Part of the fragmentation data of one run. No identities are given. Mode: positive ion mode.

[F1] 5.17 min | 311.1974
95.089	41
98.986	44
112.116	26
142.936	25
143.010	100
159.129	22
161.131	21
234.098	17
253.176	15
269.191	24
276.200	23
289.048	24
309.194	18
309.233	19

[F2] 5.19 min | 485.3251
95.051	16
189.166	15
335.244	12
336.983	13
357.205	18
415.260	10
424.165	12
427.194	11
439.326	22
439.364	11
440.319	16
483.261	10
483.309	16
485.326	100

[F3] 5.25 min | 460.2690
91.055	8
93.073	6
119.086	100
120.090	17
135.082	33
177.118	6
215.129	7
225.118	7
281.136	13
299.693	6
415.208	80
416.214	33
432.131	6
460.269	37

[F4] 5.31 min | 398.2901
133.099	71
167.105	79
167.119	93
213.051	80
217.195	65
247.178	59
257.131	61
273.230	70
307.216	59
336.222	69
342.698	67
357.179	100
357.220	81
378.208	54

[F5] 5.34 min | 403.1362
109.099	41
113.963	66
114.972	42
115.962	39
137.132	35
139.073	40
153.005	39
211.934	58
234.949	77
241.121	68
300.158	59
303.202	37
380.116	44
401.249	100

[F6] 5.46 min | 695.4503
133.088	7
177.109	10
237.077	8
341.204	36
342.202	13
357.055	7
357.201	23
359.217	100
360.223	16
375.212	7
385.096	8
489.156	7
693.329	7
693.450	8

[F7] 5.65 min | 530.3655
177.113	7
183.080	8
184.094	8
200.098	6
228.123	6
277.199	6
324.209	6
333.076	7
369.160	10
481.255	7
487.342	8
527.269	7
528.402	6
530.362	100

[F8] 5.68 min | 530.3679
85.067	6
109.103	7
133.087	7
177.112	6
191.142	9
199.144	6
217.142	7
221.135	7
251.137	7
393.266	7
408.218	7
487.230	6
487.364	8
530.367	100

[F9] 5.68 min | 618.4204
113.062	20
187.112	17
274.935	17
305.156	24
305.211	16
315.203	31
316.202	18
317.276	17
319.223	32
337.176	30
338.180	17
475.990	16
616.362	24
618.419	100

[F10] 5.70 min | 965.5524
315.194	1
335.217	1
337.177	100
338.180	21
339.187	5
340.193	1
341.206	2
378.205	5
379.203	2
651.366	23
652.373	8
653.395	2
654.393	1
655.381	1

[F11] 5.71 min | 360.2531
125.095	29
141.015	28
185.079	31
189.055	30
221.135	29
256.228	100
258.147	34
259.155	28
273.222	31
315.194	92
316.196	33
318.304	39
319.300	26
341.154	32

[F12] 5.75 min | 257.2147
81.875	4
111.066	5
121.105	13
133.049	11
143.052	26
148.119	5
173.156	12
193.203	21
201.939	5
240.265	16
257.211	100

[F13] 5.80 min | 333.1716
118.088	19
188.140	17
225.160	17
253.216	100
254.217	25
255.222	19
271.164	15
271.236	20
280.235	16
299.200	39
300.204	23
317.207	15
318.212	15
331.213	15

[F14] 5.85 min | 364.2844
90.978	9
98.983	12
129.019	8
181.045	8
182.953	9
191.072	16
203.144	9
209.120	8
262.079	7
282.146	10
302.213	8
314.165	7
319.229	100
320.230	44

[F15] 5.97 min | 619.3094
89.053	4
110.036	5
195.081	4
203.170	4
240.230	12
241.235	5
302.267	19
319.232	9
328.157	4
499.361	6
501.387	4
511.362	5
539.407	12
619.314	100

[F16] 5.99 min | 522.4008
133.088	2
184.011	1
212.238	5
240.233	100
241.236	20
242.239	2
284.256	3
372.308	2
387.224	2
478.373	13
479.381	2
494.411	3
495.415	3
522.400	60

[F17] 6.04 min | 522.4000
133.087	4
240.233	100
241.235	9
387.221	3
399.306	31
400.314	5
443.334	43
444.341	8
478.377	50
479.278	5
479.381	13
480.262	5
494.415	4
522.402	70

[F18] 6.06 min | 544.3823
133.086	16
177.116	7
228.121	13
254.250	11
272.258	39
273.260	17
288.295	7
422.386	14
463.313	9
465.380	19
466.402	19
467.407	11
541.432	9
544.383	100

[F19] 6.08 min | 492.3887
212.236	2
254.247	100
255.251	15
256.255	1
301.209	2
355.282	3
373.202	2
435.234	1
448.366	4
450.385	1
451.207	2
453.155	2
453.203	1
492.387	25

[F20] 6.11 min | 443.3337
89.060	5
125.077	3
133.087	16
169.194	5
175.104	4
177.116	7
195.122	15
315.182	4
363.309	93
364.308	32
365.321	6
425.375	4
427.306	10
443.335	100

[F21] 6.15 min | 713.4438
247.118	2
254.239	2
255.146	2
419.226	3
479.244	2
560.742	2
614.494	2
619.433	11
679.054	3
710.422	2
710.484	2
711.421	3
711.489	3
713.444	100

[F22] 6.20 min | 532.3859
166.096	20
176.113	20
227.201	36
233.193	29
263.163	21
289.688	21
452.397	29
453.400	22
471.307	41
472.310	23
473.355	20
515.353	47
516.354	21
532.385	100

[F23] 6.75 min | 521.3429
133.085	6
161.986	3
215.086	3
218.022	3
240.955	3
417.264	3
434.505	3
481.366	4
482.326	3
501.164	4
509.261	3
519.321	12
519.834	11
521.342	100

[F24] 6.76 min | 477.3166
85.093	2
89.062	4
117.092	4
127.076	3
165.132	3
176.113	3
177.113	3
219.172	3
282.272	3
342.293	4
417.249	3
475.304	29
475.802	10
477.319	100

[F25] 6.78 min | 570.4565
89.062	13
171.174	14
220.160	7
229.218	8
243.149	7
283.177	9
319.174	7
358.983	7
371.215	7
553.432	43
567.367	9
568.011	8
568.328	9
570.459	100

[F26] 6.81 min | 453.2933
85.101	46
151.096	23
209.116	45
219.117	23
233.072	31
305.280	23
351.193	29
352.196	29
379.287	25
397.311	22
435.368	33
438.228	23
451.300	25
453.294	100

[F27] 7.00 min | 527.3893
133.087	45
177.113	33
226.102	34
228.118	46
261.120	32
309.150	28
405.210	28
471.240	40
472.252	29
509.398	100
510.404	58
525.349	34
525.444	55
525.858	30

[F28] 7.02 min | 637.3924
86.111	4
133.091	5
161.099	4
171.175	4
184.070	4
275.151	4
306.253	4
307.265	4
307.707	4
547.358	4
551.285	6
635.402	10
635.746	4
637.394	100

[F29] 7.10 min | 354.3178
99.065	19
100.068	17
113.077	22
125.092	15
131.090	10
141.111	13
225.215	11
239.882	14
270.854	14
313.304	22
331.302	100
338.347	22
349.319	12
354.320	98

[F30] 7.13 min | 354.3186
113.082	8
114.082	16
129.074	13
129.092	10
133.093	13
141.104	9
295.289	8
301.285	8
313.262	12
313.300	17
331.302	42
338.353	10
352.319	7
354.320	100

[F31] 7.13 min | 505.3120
89.060	13
101.062	6
133.087	9
147.100	13
201.113	7
205.140	7
215.253	7
221.146	9
235.157	7
323.208	6
419.190	6
472.153	9
503.339	51
505.310	100

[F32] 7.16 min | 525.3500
83.076	5
87.047	5
127.076	6
171.180	5
177.115	6
287.153	5
299.275	5
304.291	6
308.728	9
310.751	5
443.341	5
488.282	8
493.293	6
525.349	100

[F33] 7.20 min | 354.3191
80.949	8
99.065	13
103.069	9
125.130	11
227.037	8
241.202	8
293.184	8
295.277	9
313.286	25
315.293	8
329.263	9
331.303	89
332.303	11
354.321	100

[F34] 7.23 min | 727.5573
101.061	10
147.105	12
173.150	12
185.185	21
187.134	11
229.216	32
259.218	14
287.260	20
312.181	9
322.255	10
536.317	9
633.453	100
634.453	24
727.555	16

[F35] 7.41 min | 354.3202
99.064	34
111.081	14
131.089	12
157.105	12
198.174	12
251.270	12
258.136	11
313.286	19
318.104	11
330.895	11
331.302	64
332.311	35
335.218	12
354.317	100

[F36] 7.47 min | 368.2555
149.128	40
165.109	26
203.168	19
235.063	27
252.240	21
285.994	20
305.327	19
319.165	21
321.278	29
323.227	21
324.323	57
327.229	100
345.252	20
349.250	20

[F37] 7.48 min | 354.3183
111.059	9
113.079	13
126.142	7
155.113	7
228.128	7
297.128	8
313.288	10
314.293	16
331.299	42
332.310	28
337.315	10
339.340	7
351.719	7
354.321	100

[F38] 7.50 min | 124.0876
115.968	10
124.089	100

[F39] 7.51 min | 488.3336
89.063	14
157.090	13
177.120	19
180.066	14
195.122	16
219.156	15
283.271	15
356.245	15
449.088	12
473.315	15
477.841	13
486.323	15
486.345	13
488.330	100

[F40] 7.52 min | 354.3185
77.008	4
113.077	9
114.069	4
127.100	4
131.095	4
147.082	4
148.088	7
229.126	5
313.288	21
315.292	4
331.302	65
332.310	14
333.307	5
354.319	100

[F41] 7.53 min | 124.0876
83.060	12
124.088	100

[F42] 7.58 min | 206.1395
76.079	14
95.094	12
102.059	11
123.122	12
163.147	12
187.116	9
188.128	20
206.143	100

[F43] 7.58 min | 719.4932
103.075	12
131.106	12
259.232	11
273.243	9
329.291	11
383.779	14
419.234	10
662.494	10
694.452	29
694.948	10
715.496	12
716.461	72
716.965	100
717.462	59

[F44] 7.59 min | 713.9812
175.137	54
177.116	90
283.258	57
323.198	53
374.767	55
394.196	52
395.230	55
455.333	52
507.323	44
650.414	43
702.397	56
711.475	100
712.480	49
713.985	79

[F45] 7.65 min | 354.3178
99.056	9
113.080	38
115.055	9
117.071	9
121.066	12
188.116	10
228.116	8
257.076	9
313.291	22
314.286	14
331.173	13
331.300	80
332.305	14
354.320	100

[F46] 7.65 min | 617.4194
83.083	28
89.058	53
177.110	34
199.135	28
295.173	27
313.302	36
401.227	26
471.361	57
584.407	25
584.878	26
613.914	25
614.884	38
615.461	29
617.415	100

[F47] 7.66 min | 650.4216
98.053	15
311.168	27
329.189	27
331.181	17
332.195	16
471.360	24
567.395	17
584.382	16
584.871	40
606.384	16
608.862	15
647.455	19
648.457	16
650.419	100

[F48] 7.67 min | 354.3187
77.008	10
99.062	14
113.077	21
114.083	9
132.091	16
142.069	8
157.107	9
313.269	8
313.293	26
331.302	100
332.306	36
336.309	9
352.286	9
354.318	96

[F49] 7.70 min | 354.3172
98.099	8
99.060	7
113.078	15
129.072	23
141.086	8
147.099	6
161.122	7
239.213	9
313.297	14
313.321	9
315.291	7
331.252	8
331.304	40
354.319	100

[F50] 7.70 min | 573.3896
85.103	26
129.124	27
133.087	100
177.111	65
221.142	28
228.125	26
357.276	30
377.212	27
461.277	28
493.409	62
494.422	35
540.378	32
570.354	54
571.390	48

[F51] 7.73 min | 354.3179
75.035	8
99.064	16
101.050	12
113.080	16
117.073	7
129.070	12
141.111	7
179.141	8
295.268	11
313.292	28
314.292	7
331.306	68
332.304	22
354.317	100

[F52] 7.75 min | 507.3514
89.059	71
99.122	36
133.086	100
147.113	34
177.113	73
177.137	42
205.139	36
210.109	61
221.138	69
225.262	33
395.730	44
421.240	37
427.296	44
505.326	38

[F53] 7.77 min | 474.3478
85.100	37
88.048	17
89.062	69
127.150	28
133.088	78
134.089	32
177.111	100
221.141	44
225.258	22
266.176	17
313.308	22
353.210	21
441.370	34
472.334	18

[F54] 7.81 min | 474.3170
89.060	26
127.150	10
133.086	11
137.008	12
145.080	10
147.098	11
283.181	12
332.172	12
412.191	11
441.195	10
441.380	13
444.733	13
461.210	12
474.313	100

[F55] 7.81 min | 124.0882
116.972	11
124.087	100

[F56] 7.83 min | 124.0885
83.062	10
124.088	100

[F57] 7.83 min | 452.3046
89.063	23
117.094	24
121.073	27
125.044	32
164.920	25
177.107	37
210.114	30
253.120	23
294.113	24
310.116	24
325.194	33
377.330	25
441.313	26
452.302	100

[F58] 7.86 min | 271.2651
80.957	30
81.072	9
97.064	18
217.848	25
219.213	21
239.242	11
254.253	14
271.264	100

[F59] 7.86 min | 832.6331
135.103	20
176.136	19
228.123	20
231.160	17
299.732	22
353.241	19
377.325	21
577.316	19
598.354	19
641.438	22
773.350	17
829.987	18
830.238	18
832.622	100

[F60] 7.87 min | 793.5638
113.109	2
340.982	2
386.897	2
414.284	2
427.315	2
444.166	2
463.308	2
540.283	2
665.462	2
722.480	2
745.825	2
791.516	2
791.562	2
793.563	100

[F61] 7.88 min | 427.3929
135.125	26
149.140	27
162.973	33
163.150	45
164.149	26
167.057	34
190.170	25
191.181	33
192.186	57
219.208	37
389.288	33
409.390	91
425.330	30
427.399	100

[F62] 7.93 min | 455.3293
101.058	34
115.108	36
173.152	35
174.156	30
175.132	40
176.122	37
219.026	28
231.196	28
371.227	46
417.196	31
427.320	27
447.288	29
453.328	40
455.330	100

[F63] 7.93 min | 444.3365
115.110	40
117.092	100
154.090	10
157.122	13
175.134	24
221.196	14
228.120	15
233.178	25
234.186	18
241.190	15
338.343	11
360.191	16
409.014	14
441.283	13

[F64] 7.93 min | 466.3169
115.119	19
138.066	16
171.946	17
206.144	16
228.115	15
267.999	12
270.258	19
280.813	11
327.221	14
345.035	9
354.962	16
451.354	15
463.308	12
466.318	100

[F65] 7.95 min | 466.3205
192.185	22
214.020	15
226.220	21
241.213	16
318.800	5
337.219	23
374.000	9
386.749	12
408.391	8
428.678	11
428.791	11
445.256	11
464.340	14
466.315	100

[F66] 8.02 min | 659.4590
101.097	51
117.091	71
175.132	32
215.145	33
250.207	24
273.194	34
331.232	37
371.246	26
387.232	26
389.253	58
447.292	100
505.332	27
563.380	37
621.437	23

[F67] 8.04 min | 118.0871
118.049	19
118.087	100

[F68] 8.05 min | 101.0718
100.077	18
100.111	14
101.073	100
101.105	19

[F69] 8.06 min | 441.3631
109.101	71
147.056	55
177.122	99
190.028	65
203.911	57
232.830	58
251.200	79
258.820	61
258.877	100
287.246	51
345.300	60
399.072	52
403.960	50
423.355	61

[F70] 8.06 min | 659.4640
115.074	47
116.087	25
117.093	74
157.120	42
159.138	26
175.144	28
244.164	30
264.185	26
291.213	24
389.248	56
447.292	100
503.313	25
563.382	36
621.417	81

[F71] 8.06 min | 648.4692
99.083	24
115.078	34
117.092	55
135.112	26
175.132	100
191.128	21
231.163	28
269.195	30
307.215	31
319.263	28
349.271	30
610.809	21
645.974	35
646.388	20

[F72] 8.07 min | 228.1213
138.971	21
163.967	11
198.980	15
228.118	100

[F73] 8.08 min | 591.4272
87.044	62
97.061	69
103.073	51
117.094	72
161.136	60
307.215	56
339.147	76
415.016	62
505.992	53
547.396	56
570.132	64
587.929	58
588.440	76
589.437	100

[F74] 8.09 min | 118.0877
117.959	10
118.086	100
118.113	15

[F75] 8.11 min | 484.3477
81.029	28
89.062	52
115.111	73
116.115	27
117.091	40
140.066	21
173.153	46
173.176	22
175.096	26
231.194	21
289.237	100
347.274	36
373.258	23
454.360	23

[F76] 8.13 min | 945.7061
115.112	42
117.091	29
173.154	100
174.157	10
175.131	14
219.158	12
231.195	79
289.246	27
333.258	11
347.274	41
465.346	10
523.389	14
943.615	12
945.699	14

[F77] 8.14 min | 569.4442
85.104	39
115.074	38
117.093	34
163.084	21
175.127	32
177.164	23
193.120	45
228.245	24
233.181	21
261.220	100
262.223	88
314.150	25
319.263	72
441.818	23

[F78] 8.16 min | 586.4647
89.063	55
133.087	32
147.104	26
193.124	33
259.236	25
261.219	53
291.215	31
393.229	23
407.965	24
505.327	24
569.414	27
583.884	24
584.449	25
586.469	100

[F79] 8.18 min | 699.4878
115.078	55
157.106	54
161.116	52
175.139	55
262.704	59
274.199	100
291.224	68
371.237	57
447.288	62
489.815	54
491.300	55
640.445	52
642.425	69
697.001	67

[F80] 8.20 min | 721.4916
117.101	11
505.327	12
569.316	11
607.438	10
613.878	12
663.942	10
664.460	12
671.844	12
680.477	10
689.439	17
718.451	10
718.876	13
719.047	11
721.486	100

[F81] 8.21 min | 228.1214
166.085	10
182.958	9
228.121	100

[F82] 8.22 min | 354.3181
95.076	3
98.988	4
111.062	3
127.095	6
171.082	4
171.159	4
231.216	4
313.291	19
314.298	5
331.302	62
332.311	10
336.305	5
349.309	4
354.317	100

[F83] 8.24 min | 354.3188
99.061	5
101.042	5
102.048	4
113.077	8
117.076	4
127.097	5
129.074	5
295.281	7
313.293	20
314.284	4
331.301	34
332.304	21
336.296	3
354.319	100

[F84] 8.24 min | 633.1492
117.097	9
186.083	6
223.060	7
257.173	9
315.303	6
356.067	8
357.070	15
358.065	10
371.100	6
373.089	9
447.130	9
449.111	7
631.474	11
633.154	100

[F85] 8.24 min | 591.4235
103.076	6
157.129	5
179.127	4
214.114	5
228.110	5
270.140	4
276.050	4
281.054	5
355.066	19
359.210	4
531.168	4
588.543	6
589.402	16
591.420	100

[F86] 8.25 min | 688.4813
117.093	33
157.128	54
175.137	49
233.171	46
244.168	43
291.210	43
360.254	44
389.252	58
447.295	100
487.319	43
505.350	44
545.366	34
563.369	84
621.407	84

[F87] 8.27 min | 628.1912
85.101	26
251.162	25
261.220	93
266.989	36
281.052	61
299.064	29
319.262	59
341.005	34
355.071	39
371.103	100
445.117	31
598.398	25
625.409	36
626.429	51

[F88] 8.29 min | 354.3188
99.063	13
101.042	5
103.058	9
113.078	5
140.090	6
145.104	8
255.877	6
295.279	6
313.285	5
314.291	8
331.301	73
332.308	15
333.309	5
354.319	100

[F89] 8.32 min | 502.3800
115.115	37
116.121	22
117.092	100
118.096	13
173.155	80
175.135	68
176.138	15
221.030	15
231.199	18
233.173	38
291.221	26
420.380	24
465.343	18
500.307	14

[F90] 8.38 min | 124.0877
83.063	4
124.089	100

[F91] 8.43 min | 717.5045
115.076	24
117.091	100
175.136	30
215.148	27
233.172	32
244.163	27
273.194	39
291.215	22
331.235	24
389.252	83
447.289	58
563.378	45
621.419	42
679.459	69

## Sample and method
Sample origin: Homo sapiens
Instrument: maXis
Preparation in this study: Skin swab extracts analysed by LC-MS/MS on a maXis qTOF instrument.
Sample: material: skin swab extract
Study: skin swabs
Accession: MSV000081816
